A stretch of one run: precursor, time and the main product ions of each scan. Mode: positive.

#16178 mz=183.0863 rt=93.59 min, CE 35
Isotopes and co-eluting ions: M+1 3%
164.9156,100;
146.9354,54;
141.8856,2;
129.0387,11;
111.0276,3;
98.9030,3;
68.9482,3

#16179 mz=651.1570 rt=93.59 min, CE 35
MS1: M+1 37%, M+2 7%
565.0248,5;
519.1202,60;
475.2145,4;
433.0843,4;
403.2871,2;
271.1384,100

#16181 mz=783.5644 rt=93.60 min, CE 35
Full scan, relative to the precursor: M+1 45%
765.3889,100;
755.5977,24;
747.3541,23;
746.7448,28;
745.0287,24;
737.6292,36;
723.5435,29;
719.4978,21;
656.3920,24;
649.2512,25;
645.3470,25;
621.4417,43;
609.4636,42;
593.2372,25;
585.3472,36;
583.3264,21;
569.4310,43;
563.5532,44;
553.0624,35;
521.5607,20;
503.4517,61;
495.5986,48;
453.0813,44;
412.4297,32;
411.4713,24;
403.1511,77;
364.0557,33;
361.0631,30

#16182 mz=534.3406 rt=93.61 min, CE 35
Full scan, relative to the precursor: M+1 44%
517.2228,43;
516.3883,70;
506.7744,21;
502.4251,7;
499.2400,7;
498.2969,100;
490.7063,24;
478.2711,11;
476.4827,33;
474.3348,34;
461.2592,17;
459.2225,13;
447.7268,9;
446.2414,8;
437.2894,9;
406.2887,16;
383.1791,13;
375.2609,13;
361.0255,7;
310.2067,20;
309.2264,10;
297.2661,26;
281.1608,20;
266.7809,12;
265.2765,8;
245.0482,11;
242.0785,18;
225.0293,8

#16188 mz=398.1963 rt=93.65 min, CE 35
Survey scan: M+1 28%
383.0476,24;
381.1290,94;
380.2281,100;
379.4684,56;
368.2740,11;
367.0996,37;
366.0428,9;
362.6581,26;
354.1636,11;
352.9963,21;
343.2262,7;
342.4231,16;
333.9579,21;
327.0732,12;
319.1145,10;
302.3045,15;
294.2960,9;
288.3078,10;
287.1380,16;
247.1147,83;
245.1399,9;
223.1531,16;
221.2088,33;
220.1192,15;
192.9309,12;
136.9369,11;
135.1649,65;
119.1490,8

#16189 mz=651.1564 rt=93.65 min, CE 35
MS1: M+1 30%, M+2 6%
633.4354,2;
565.1080,5;
519.1385,65;
475.0748,3;
433.1354,4;
403.2643,2;
271.0748,100

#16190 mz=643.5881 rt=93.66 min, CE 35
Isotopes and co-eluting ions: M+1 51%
626.4494,25;
625.4669,100;
615.3185,13;
613.4791,17;
607.7609,52;
598.9716,11;
597.2042,42;
587.4856,18;
582.5032,14;
568.5394,16;
567.1658,14;
566.4103,20;
555.6746,16;
551.8392,12;
548.1121,21;
525.6141,11;
519.1440,21;
499.2675,14;
483.2557,11;
480.4423,13;
438.1895,12;
395.1133,20;
371.4601,16;
355.9130,14;
355.2551,18;
337.0982,17;
285.0829,18;
271.0545,14

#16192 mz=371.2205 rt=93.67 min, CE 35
355.0628,55;
354.1619,14;
353.2841,100;
343.1021,7;
339.9329,15;
329.8950,13;
328.2374,5;
312.3617,4;
310.8221,8;
306.8679,4;
299.2553,10;
291.3657,5;
289.1990,4;
283.2583,5;
261.1040,9;
259.2653,6;
257.3019,8;
255.1049,16;
209.1408,10;
205.1169,8;
201.1087,5;
186.0742,6;
177.0133,15;
150.9621,17;
149.1160,9;
142.8500,8;
132.9384,13;
119.0319,9

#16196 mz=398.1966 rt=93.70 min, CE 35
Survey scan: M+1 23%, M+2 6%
381.4141,22;
380.4364,88;
379.1637,39;
370.2532,14;
367.2028,14;
362.9103,10;
357.3944,7;
355.1414,14;
352.1441,6;
342.4166,5;
340.1829,13;
315.0893,11;
309.1968,14;
299.9637,9;
298.0617,13;
285.2025,7;
283.1461,8;
280.1252,5;
258.8915,6;
257.9926,22;
247.1359,59;
223.1856,6;
207.1877,16;
201.1537,18;
200.2466,8;
182.9763,9;
157.1979,13;
135.1281,100

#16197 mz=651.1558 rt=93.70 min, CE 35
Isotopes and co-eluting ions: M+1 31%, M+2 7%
632.4871,2;
565.1516,5;
519.1746,63;
475.2195,3;
433.1548,3;
403.2233,3;
271.0592,100

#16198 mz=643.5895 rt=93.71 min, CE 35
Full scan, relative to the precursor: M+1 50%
626.4669,28;
625.6520,100;
611.8726,20;
611.2187,45;
607.1057,25;
599.6870,26;
597.2697,42;
590.7197,16;
585.3715,19;
583.9207,23;
583.1641,25;
542.0281,24;
531.9094,23;
530.4101,16;
527.5454,34;
513.2502,29;
510.1246,16;
461.4047,15;
459.2623,16;
445.7346,17;
414.7193,20;
405.4142,63;
398.0635,17;
361.8970,15;
337.3050,19;
309.0646,20;
259.1672,21;
204.9027,25

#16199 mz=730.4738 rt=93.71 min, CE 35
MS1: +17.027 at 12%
712.2097,22;
698.3544,6;
695.2527,17;
694.6164,47;
677.3851,100;
671.6878,17;
670.5286,10;
663.3831,8;
661.3998,5;
627.2171,27;
614.5580,9;
609.2563,6;
595.4049,7;
548.4398,8;
546.3599,7;
533.5108,73;
519.5063,15;
515.5643,7;
501.3318,87;
489.5092,18;
483.3826,6;
475.3955,6;
453.6815,7;
409.2393,7;
380.2728,5;
341.1772,11;
339.0733,10;
333.2872,12

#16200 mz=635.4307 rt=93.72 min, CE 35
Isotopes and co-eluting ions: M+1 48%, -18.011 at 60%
617.4692,100;
612.4190,12;
607.3401,12;
599.5622,30;
590.1158,25;
577.2352,15;
575.4352,19;
573.7882,13;
573.0527,15;
566.4578,13;
561.4407,16;
551.4598,10;
541.3986,10;
519.4641,16;
515.0577,20;
487.6593,16;
477.5227,19;
463.2850,18;
413.2938,25;
381.1435,10;
377.0602,15;
370.8593,18;
339.3085,10;
323.2390,23;
309.0452,35;
305.3535,15;
301.1315,12;
255.3183,13

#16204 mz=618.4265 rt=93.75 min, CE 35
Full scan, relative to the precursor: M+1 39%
600.2570,89;
582.4052,100;
567.5011,9;
540.8150,9;
526.3389,16;
520.3928,9;
490.3697,10;
439.3131,9;
414.4174,19;
399.7027,11;
383.3013,22;
381.3375,12;
361.1916,15;
351.2421,8;
349.1741,15;
345.1954,9;
334.2429,8;
332.3445,9;
322.3072,14;
297.0925,9;
287.2642,8;
281.1741,10;
260.3008,8;
255.2086,20;
233.2474,17;
225.2007,13;
221.2664,22;
195.1047,9

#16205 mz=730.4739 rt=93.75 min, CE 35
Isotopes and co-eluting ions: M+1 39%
713.4094,4;
712.1011,7;
698.8945,6;
695.3793,34;
694.5685,13;
688.5256,4;
686.4200,8;
677.3597,100;
663.0507,11;
645.2565,13;
627.2568,9;
617.0132,6;
581.3655,3;
551.3018,6;
550.0179,4;
533.3166,83;
501.4603,33;
483.1984,8;
477.4140,7;
444.9193,4;
419.5073,3;
399.1539,4;
387.2764,5;
360.2548,3;
327.1312,7;
323.3408,3;
312.3348,3;
307.2807,3

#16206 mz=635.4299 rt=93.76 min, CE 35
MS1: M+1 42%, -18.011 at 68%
617.3707,100;
608.2316,6;
599.6480,19;
599.0252,21;
575.6119,12;
571.4020,11;
493.4000,13;
491.2211,24;
487.2794,22;
473.3749,10;
459.4025,10;
445.3994,10;
439.3723,12;
436.9855,7;
429.0022,8;
403.3520,25;
397.1060,9;
389.3637,7;
383.2475,19;
365.3737,9;
335.3625,13;
321.2529,10;
310.9196,15;
278.1052,11;
253.1071,12;
237.1816,12;
226.9823,9;
206.0012,9

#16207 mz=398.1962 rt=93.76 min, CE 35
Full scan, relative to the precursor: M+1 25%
381.7900,25;
381.0264,100;
371.0670,13;
368.0742,13;
363.3756,15;
356.1749,11;
353.3797,22;
341.1746,12;
325.3417,24;
315.2968,10;
308.8541,12;
293.9943,10;
292.9851,11;
283.1191,23;
269.2043,14;
267.1665,21;
255.0152,33;
251.0840,12;
247.1134,11;
234.1616,13;
230.9837,14;
221.9855,11;
208.1319,10;
197.0806,22;
188.9714,14;
180.9794,12;
149.1369,18;
135.9329,15

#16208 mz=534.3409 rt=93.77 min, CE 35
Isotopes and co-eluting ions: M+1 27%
524.5315,6;
517.4705,12;
516.6064,100;
515.4227,12;
499.5227,14;
493.4290,8;
490.4724,13;
488.0508,8;
483.1599,6;
475.1426,6;
474.1346,16;
471.1125,7;
442.8759,13;
422.1771,9;
399.9732,13;
372.3014,10;
344.2395,13;
340.6890,12;
333.3142,8;
332.0890,12;
313.3186,10;
304.3604,8;
290.2719,7;
283.8034,26;
280.7549,10;
227.1584,11;
212.2251,8;
159.0762,6

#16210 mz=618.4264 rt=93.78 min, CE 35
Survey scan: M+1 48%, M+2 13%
600.5016,75;
582.4096,100;
573.6512,8;
567.5839,13;
564.5671,12;
520.4874,8;
490.5116,14;
475.2395,9;
457.4860,9;
414.3973,23;
383.4368,20;
365.2974,16;
350.0696,9;
347.4077,12;
337.2906,11;
327.2042,10;
309.1014,10;
305.2844,10;
291.2841,12;
274.2057,10;
255.2200,13;
247.2897,16;
237.2876,13;
233.0952,11;
225.1362,16;
221.1148,21;
209.0301,12;
195.1642,12

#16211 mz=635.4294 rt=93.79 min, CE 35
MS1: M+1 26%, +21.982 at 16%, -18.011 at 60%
618.3176,13;
617.2714,100;
602.7899,10;
599.4276,30;
589.1970,16;
579.3127,20;
577.4315,34;
575.3957,34;
561.2001,21;
547.3689,22;
531.3622,9;
495.5322,15;
493.4830,15;
475.1330,10;
459.3698,17;
435.3461,23;
425.2031,13;
416.9385,10;
405.2746,21;
377.3289,18;
368.0641,10;
362.1816,10;
348.9428,18;
337.0613,26;
334.8209,11;
309.2474,32;
279.1712,17;
271.0524,17

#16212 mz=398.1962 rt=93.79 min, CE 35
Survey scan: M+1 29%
383.1714,14;
382.0664,16;
381.0944,100;
377.0676,8;
371.4225,8;
370.6842,11;
367.1974,24;
363.2755,12;
353.3618,6;
341.2339,6;
340.3985,24;
339.2126,13;
329.2202,8;
325.2173,16;
311.1759,7;
310.2567,7;
309.3137,7;
299.2759,9;
297.1426,24;
295.1348,6;
283.2061,9;
267.1380,11;
255.2578,7;
251.1817,8;
248.1360,35;
246.8628,6;
149.0685,12;
134.9470,20

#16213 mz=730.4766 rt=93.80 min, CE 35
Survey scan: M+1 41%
712.9609,10;
712.1535,8;
711.2953,8;
694.9308,72;
684.1551,9;
677.3311,99;
670.7486,4;
663.2931,9;
662.6024,5;
658.9492,3;
648.8139,4;
645.5197,12;
641.5126,8;
566.2880,4;
564.3269,4;
558.2166,5;
550.5065,4;
533.2471,100;
501.4918,66;
483.3804,6;
475.1680,4;
451.8936,7;
440.2616,3;
423.0977,4;
381.0468,4;
379.2157,3;
355.3294,3;
253.2315,4

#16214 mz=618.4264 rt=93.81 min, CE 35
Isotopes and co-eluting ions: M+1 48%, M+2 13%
601.3738,100;
587.5934,12;
583.5593,45;
582.9235,24;
573.2141,15;
561.3635,11;
559.4737,15;
531.4542,15;
498.2479,13;
491.2837,13;
489.0309,12;
415.1284,15;
411.2197,10;
401.3386,10;
400.4604,14;
379.1890,12;
375.6677,10;
335.2289,13;
323.0853,11;
322.3021,12;
286.3456,16;
285.1702,14;
276.1769,17;
271.2527,15;
255.1192,11;
247.2156,14;
208.9117,15;
195.2126,15

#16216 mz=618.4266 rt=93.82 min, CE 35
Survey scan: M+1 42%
600.3118,100;
582.4057,70;
567.6185,9;
564.6197,20;
558.8047,8;
549.3929,11;
523.5256,8;
490.4090,11;
429.3784,8;
417.4120,8;
414.4545,16;
410.1688,9;
383.3450,12;
365.3605,11;
337.3922,14;
289.2933,11;
276.9985,9;
271.2969,10;
261.2249,8;
259.2505,9;
255.1237,16;
249.3088,9;
247.1494,11;
237.2627,8;
235.1789,9;
233.1421,14;
225.0030,12;
221.1850,25

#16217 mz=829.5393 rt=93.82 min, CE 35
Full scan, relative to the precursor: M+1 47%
811.3629,33;
802.4933,5;
797.5239,100;
796.7261,20;
793.2751,7;
771.2454,9;
758.4160,3;
741.6998,4;
701.5452,8;
671.3923,12;
665.3727,7;
645.6412,7;
640.9864,11;
634.3880,4;
627.4061,6;
613.4214,27;
595.2488,11;
567.5605,8;
550.9459,4;
535.1971,6;
521.5257,11;
518.3452,8;
515.3101,4;
451.2527,6;
417.1908,8;
363.9130,6;
277.0336,8;
271.1527,7

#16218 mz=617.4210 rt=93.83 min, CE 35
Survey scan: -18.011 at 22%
599.5169,100;
598.8098,26;
581.4376,11;
575.8509,8;
573.3367,15;
559.5411,15;
558.8454,9;
557.5569,14;
543.4020,7;
529.3500,8;
507.4432,5;
431.3466,16;
429.4316,8;
399.4821,6;
397.0920,5;
395.3911,10;
393.1188,5;
391.3361,11;
363.2119,6;
362.2401,5;
335.3824,10;
331.2390,5;
299.1815,8;
251.8087,6;
246.9649,9;
236.9525,10;
221.2808,6;
209.0514,10

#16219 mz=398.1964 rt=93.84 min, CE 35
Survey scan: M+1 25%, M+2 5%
381.3784,100;
380.4556,19;
369.2585,11;
367.3311,9;
366.7050,6;
353.2272,23;
351.3728,6;
341.1313,9;
327.3924,6;
309.1484,9;
301.1880,12;
298.9338,12;
279.0777,11;
267.1654,23;
253.1269,11;
251.0785,7;
247.9894,7;
239.1093,18;
233.2156,7;
229.2437,8;
217.0700,10;
201.1730,6;
194.8711,9;
185.1238,11;
180.0897,5;
153.0144,10;
149.1342,27;
135.0776,21

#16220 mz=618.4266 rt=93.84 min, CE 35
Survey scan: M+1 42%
601.4598,100;
600.7394,50;
583.2064,82;
568.4727,22;
559.3484,18;
525.2016,16;
499.4478,20;
491.3656,30;
468.9110,15;
427.3349,19;
415.2703,30;
384.4476,24;
371.7956,14;
365.2545,35;
349.9876,18;
337.3947,20;
328.9339,17;
295.2113,23;
288.2125,25;
283.1779,19;
273.2144,16;
267.1796,19;
262.1447,32;
255.0459,15;
226.1050,40;
218.2077,16;
211.0708,19;
203.0772,24

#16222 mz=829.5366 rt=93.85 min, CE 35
811.3077,5;
797.4125,100;
788.0366,7;
785.4393,4;
771.2736,4;
731.6817,11;
726.9227,5;
635.1077,10;
631.6496,8;
625.4836,6;
613.6236,9;
607.3098,5;
583.5650,7;
575.2317,4;
557.4428,4;
549.4837,12;
535.0807,4;
521.5116,10;
507.2120,5;
501.3899,4;
470.2396,4;
463.2485,4;
456.1254,4;
442.9116,6;
438.9518,8;
420.7312,7;
393.2993,6;
264.9879,5

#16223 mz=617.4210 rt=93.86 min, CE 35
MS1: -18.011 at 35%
599.4212,100;
583.3321,5;
581.2872,7;
572.7624,5;
559.5428,14;
541.4223,5;
525.2126,13;
523.4570,6;
499.4809,10;
449.4757,5;
443.2339,5;
431.3275,25;
427.0328,8;
409.3104,11;
395.3313,7;
393.4161,5;
377.3575,7;
373.1490,9;
371.1403,5;
365.4480,5;
347.0245,5;
339.2014,8;
331.3486,9;
289.2006,5;
259.3131,5;
253.0260,6;
225.0738,11;
221.2406,9

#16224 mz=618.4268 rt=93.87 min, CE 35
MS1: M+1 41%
601.3047,100;
583.4781,98;
582.7582,19;
565.2613,12;
559.4530,26;
503.2711,13;
489.2317,15;
473.3850,13;
447.5435,23;
425.3314,21;
415.2844,35;
384.2770,23;
349.2460,20;
341.3585,14;
340.2579,14;
334.3834,13;
321.1923,16;
299.3351,20;
289.1539,21;
263.1185,15;
255.2787,19;
237.1667,13;
233.1072,14;
232.0225,23;
229.9584,13;
222.2783,21;
215.1446,17;
196.0918,12

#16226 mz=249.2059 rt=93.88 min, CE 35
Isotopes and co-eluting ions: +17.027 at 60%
234.0517,9;
231.0632,21;
221.0663,3;
217.0100,2;
207.0926,3;
203.1360,3;
193.2128,3;
174.8530,8;
172.9393,100;
132.9101,3;
123.0126,4;
116.9319,10;
114.9167,35;
105.0890,2;
100.9753,4

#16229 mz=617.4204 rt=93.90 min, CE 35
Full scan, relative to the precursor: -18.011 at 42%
599.3783,100;
589.4930,8;
581.3484,13;
575.4266,7;
559.4117,16;
511.1310,6;
499.4984,5;
437.3232,5;
431.2878,15;
427.2361,4;
411.3364,6;
409.3235,7;
397.3138,5;
391.3258,6;
387.0402,5;
377.2895,7;
373.2932,6;
371.4031,7;
357.3170,6;
355.3704,10;
343.3642,5;
301.2830,4;
299.2603,5;
235.1866,5;
233.1332,5;
221.1760,6;
208.9533,7;
205.1770,6

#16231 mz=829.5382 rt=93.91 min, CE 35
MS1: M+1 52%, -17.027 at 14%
812.1945,7;
811.2429,20;
799.9216,3;
797.4063,100;
795.1289,4;
776.4178,3;
769.5654,6;
743.4057,5;
742.1339,9;
697.3802,4;
685.3637,5;
667.1981,5;
645.3765,4;
613.6385,3;
612.9938,9;
585.5117,11;
549.4471,12;
542.7270,7;
523.2421,5;
513.3694,6;
509.2869,3;
431.4198,3;
407.4941,3;
383.3986,9;
374.9655,8;
361.0720,5;
352.3397,5;
292.3597,3

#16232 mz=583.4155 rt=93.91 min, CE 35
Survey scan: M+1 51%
565.3729,100;
547.3812,19;
541.4046,6;
527.2020,6;
520.3499,6;
509.5021,12;
507.4160,6;
505.7548,5;
503.6055,8;
491.4395,22;
483.3754,6;
479.0956,6;
477.1309,7;
425.4277,5;
415.3181,6;
411.4190,5;
397.2738,9;
385.2839,8;
361.4365,7;
330.2258,6;
317.2769,5;
315.2950,5;
313.3508,6;
287.0392,7;
279.2513,5;
225.1685,5;
221.1232,7;
211.1309,5

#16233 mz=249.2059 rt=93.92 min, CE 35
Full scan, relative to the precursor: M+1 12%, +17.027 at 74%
234.1380,7;
230.9810,19;
221.2154,3;
217.0807,3;
213.0783,2;
193.0874,6;
191.0755,2;
189.0973,3;
173.0307,100;
122.8896,6;
116.9305,19;
115.0379,25;
100.9667,6

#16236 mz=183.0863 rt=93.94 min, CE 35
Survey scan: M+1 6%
164.9532,100;
146.9854,58;
129.0191,11;
110.9581,3;
98.9541,3;
68.9100,4

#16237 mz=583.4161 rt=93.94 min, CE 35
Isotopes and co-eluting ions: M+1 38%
565.4348,100;
564.8010,7;
547.3724,13;
527.5864,6;
525.3632,13;
509.5289,11;
503.4682,11;
491.4489,23;
483.4799,7;
467.4046,5;
465.3640,4;
451.3276,7;
425.4202,4;
403.2738,10;
383.4180,4;
367.2799,6;
363.3463,5;
361.3171,8;
357.3122,4;
351.1929,5;
343.3171,6;
321.1492,5;
301.1070,8;
287.1399,5;
232.9202,5;
225.2536,5;
221.2065,5;
181.1200,5

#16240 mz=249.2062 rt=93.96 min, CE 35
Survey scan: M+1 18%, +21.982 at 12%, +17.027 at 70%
234.1810,5;
231.1172,18;
221.0430,4;
217.2141,2;
207.0162,5;
203.1074,3;
193.1599,3;
191.1107,7;
188.8983,3;
175.0912,7;
172.9235,100;
132.9129,2;
123.0393,4;
116.9312,11;
114.9124,38;
100.9756,5

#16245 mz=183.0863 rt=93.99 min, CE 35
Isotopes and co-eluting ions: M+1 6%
164.9373,100;
147.0232,62;
128.9859,10;
111.0139,3;
98.9796,3;
68.8833,4

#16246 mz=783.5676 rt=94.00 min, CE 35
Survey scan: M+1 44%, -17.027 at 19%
766.2507,13;
765.3820,100;
749.3752,13;
734.3001,16;
725.5128,37;
711.1859,37;
707.5963,29;
699.3344,22;
691.3631,14;
677.5851,11;
665.4006,16;
655.4609,12;
621.4931,27;
611.4279,31;
603.3113,14;
573.3246,22;
539.0762,11;
521.5178,27;
508.9419,15;
503.4429,32;
470.7549,11;
445.3458,14;
409.1445,17;
385.3049,15;
370.2417,12;
355.3259,29;
324.9547,29;
264.9794,19

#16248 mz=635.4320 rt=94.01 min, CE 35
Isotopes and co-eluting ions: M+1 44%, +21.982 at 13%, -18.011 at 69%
619.4857,80;
618.6189,100;
609.4443,53;
606.5989,22;
600.3303,77;
587.2410,27;
586.5172,22;
576.4273,38;
562.5554,43;
544.3331,30;
531.8715,36;
504.2283,61;
486.7559,41;
484.1564,23;
440.2240,17;
421.0747,17;
409.4607,19;
408.3833,28;
371.1379,39;
367.2829,19;
364.3918,30;
287.3202,25;
283.2144,25;
253.0508,26;
251.0898,54;
249.2525,17;
221.1120,20;
214.1144,20

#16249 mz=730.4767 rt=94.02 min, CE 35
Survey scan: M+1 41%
713.4926,22;
695.9495,32;
687.2298,4;
685.2652,5;
678.4802,100;
671.2358,6;
660.6620,5;
653.6002,4;
646.6216,11;
643.3045,9;
632.8051,6;
629.1077,10;
627.8329,7;
619.6374,9;
610.5609,7;
545.1511,4;
534.2029,77;
533.0834,13;
527.4344,5;
519.5225,10;
517.6020,5;
502.5744,29;
501.9023,24;
491.3661,5;
484.3926,6;
476.1984,8;
317.1317,5;
300.7885,9

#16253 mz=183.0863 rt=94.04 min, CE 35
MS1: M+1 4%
164.9503,100;
146.9719,65;
141.9589,2;
128.9445,10;
110.9831,3;
98.9528,3;
69.0004,4

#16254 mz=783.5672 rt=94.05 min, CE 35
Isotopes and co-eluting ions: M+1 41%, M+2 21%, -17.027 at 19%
766.3559,38;
765.5590,78;
748.1152,26;
747.3487,14;
739.4432,45;
698.0142,26;
669.5186,18;
639.2899,14;
610.1067,15;
593.0807,100;
585.3035,14;
569.1945,22;
521.3697,25;
519.2136,15;
503.4661,32;
502.5061,22;
499.2737,15;
405.2188,36;
402.7987,22;
379.2827,14;
370.3003,22;
357.1625,36;
337.6697,19;
297.3098,23;
267.2957,24;
263.1956,13;
231.1044,16;
222.2053,15

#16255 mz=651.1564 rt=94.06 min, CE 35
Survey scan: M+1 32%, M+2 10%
565.0099,5;
519.0984,67;
475.0856,2;
433.1105,6;
403.2099,2;
271.1084,100

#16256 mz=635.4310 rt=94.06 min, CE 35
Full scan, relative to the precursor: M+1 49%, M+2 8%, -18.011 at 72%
620.2453,9;
619.2138,34;
618.3784,100;
600.3602,26;
589.1888,22;
582.5076,12;
578.4252,20;
576.5699,31;
562.3089,27;
558.2050,13;
510.1729,9;
500.9388,26;
498.3535,10;
473.5623,10;
451.0219,13;
447.3081,9;
446.2195,28;
439.2025,12;
438.1498,10;
428.7087,19;
407.3919,12;
354.3341,9;
353.1169,10;
310.9748,8;
309.2633,8;
247.1053,21;
235.1557,10;
209.0045,17

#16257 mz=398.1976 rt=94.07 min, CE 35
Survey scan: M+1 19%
381.2768,45;
380.4317,100;
379.3308,41;
367.1797,16;
363.0418,15;
362.3509,35;
357.3914,9;
352.2835,16;
350.8499,12;
344.9788,7;
342.0896,16;
339.2755,7;
338.3105,13;
324.8996,17;
303.3602,7;
299.3497,26;
298.1683,9;
296.7364,17;
251.1005,9;
249.8697,8;
243.1123,6;
239.9355,7;
225.1588,11;
198.9151,10;
194.8970,8;
189.2301,7;
170.0130,8;
135.0152,29

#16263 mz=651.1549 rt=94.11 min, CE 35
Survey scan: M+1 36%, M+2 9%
632.8796,3;
565.1269,6;
519.0499,58;
475.1876,3;
433.0843,7;
403.2049,2;
271.0484,100

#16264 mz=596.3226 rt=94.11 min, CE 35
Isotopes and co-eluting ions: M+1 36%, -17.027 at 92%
578.2578,100;
560.2156,45;
550.0848,19;
543.6401,12;
538.7490,16;
536.4394,20;
508.4717,15;
506.1064,13;
497.5114,12;
479.1543,13;
450.4097,28;
448.4216,11;
447.3661,21;
431.3680,14;
415.0854,29;
377.2013,18;
376.3192,11;
350.1483,16;
345.0312,15;
344.3588,16;
339.9607,15;
322.9647,18;
320.3564,17;
301.0226,40;
266.0277,17;
243.1891,19;
234.8806,12;
195.1222,16

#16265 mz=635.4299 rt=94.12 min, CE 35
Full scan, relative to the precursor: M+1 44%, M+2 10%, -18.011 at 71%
627.1230,49;
620.7857,23;
618.3957,100;
608.5056,21;
605.4412,25;
600.8992,17;
600.2153,48;
590.0991,26;
582.7045,16;
580.0970,22;
576.4105,19;
558.3018,22;
554.0842,18;
506.3005,22;
491.9225,24;
490.4965,29;
477.3557,15;
446.2755,21;
428.4777,29;
399.0809,16;
395.0667,28;
383.1048,15;
380.3303,17;
324.2481,34;
323.0150,27;
310.2521,21;
251.1714,27;
190.9400,29

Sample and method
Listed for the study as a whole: Petroselinum crispum, blank sample
MS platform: LTQ-FT (Thermo Fisher Scientific)
Sample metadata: treatment: greenhouse grown, 15N labeled; tissue: shoot; cultivar: Paramount
Dataset: LC-MS analysis of parsley
